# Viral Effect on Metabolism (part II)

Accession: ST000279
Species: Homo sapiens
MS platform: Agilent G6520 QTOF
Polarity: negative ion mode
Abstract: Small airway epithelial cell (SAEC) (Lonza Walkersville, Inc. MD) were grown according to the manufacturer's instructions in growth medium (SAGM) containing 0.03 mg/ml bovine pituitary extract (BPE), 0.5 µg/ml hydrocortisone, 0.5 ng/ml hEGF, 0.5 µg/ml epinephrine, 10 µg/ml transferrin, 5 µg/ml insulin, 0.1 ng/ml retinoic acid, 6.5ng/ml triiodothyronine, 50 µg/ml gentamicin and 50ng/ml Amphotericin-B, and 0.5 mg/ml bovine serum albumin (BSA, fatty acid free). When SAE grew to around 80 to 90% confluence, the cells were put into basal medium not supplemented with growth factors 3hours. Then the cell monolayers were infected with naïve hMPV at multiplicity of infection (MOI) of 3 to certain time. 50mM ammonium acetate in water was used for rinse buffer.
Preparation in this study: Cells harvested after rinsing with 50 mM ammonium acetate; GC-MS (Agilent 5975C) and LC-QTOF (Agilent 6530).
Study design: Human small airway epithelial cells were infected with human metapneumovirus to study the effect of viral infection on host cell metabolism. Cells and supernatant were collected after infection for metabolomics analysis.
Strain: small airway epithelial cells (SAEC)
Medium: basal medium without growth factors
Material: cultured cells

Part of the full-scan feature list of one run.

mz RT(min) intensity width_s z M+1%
511.314 11.47 9.8e2 13 - -
201.025 11.47 9.2e2 48 - -
205.055 11.49 8.7e2 9 - -
254.960 11.50 8.3e2 12 - -
198.965 11.52 1.4e3 27 - -
174.956 11.54 1.1e3 35 - -
446.258 11.54 8.1e2 19 - -
416.843 11.55 9.0e2 7 - -
661.368 11.55 8.2e2 85 - -
352.859 11.57 1.0e3 73 - -
591.335 11.57 1.0e3 72 - -
663.350 11.57 9.8e2 31 - -
164.978 11.59 1.2e3 43 - -
215.035 11.59 1.0e3 21 - -
391.243 11.59 9.1e2 44 - -
289.077 11.60 1.3e3 22 - -
480.968 11.60 1.2e3 87 - -
261.057 11.60 1.1e3 64 - -
327.017 11.60 1.0e3 23 - -
155.947 11.60 9.3e2 28 - -
326.851 11.60 9.3e2 32 - -
444.248 11.60 8.0e2 29 - -
417.273 11.62 8.7e2 9 - -
459.306 11.64 1.4e3 19 - -
418.255 11.64 9.3e2 24 - -
474.266 11.64 9.0e2 13 - -
344.982 11.64 8.9e2 16 - -
194.979 11.64 8.0e2 16 - -
253.068 11.65 1.1e3 13 - -
263.048 11.65 7.9e2 13 - -
500.261 11.65 7.6e2 16 - -
173.956 11.67 1.0e3 12 - -
246.903 11.67 9.0e2 14 - -
196.994 11.69 8.7e2 6 - -
265.147 11.69 7.7e2 11 - -
583.340 11.70 7.5e2 9 - -
195.050 11.72 1.5e3 10 - -
472.250 11.72 1.2e3 12 - -
316.064 11.72 8.0e2 22 - -
365.250 11.74 1.1e3 12 - -
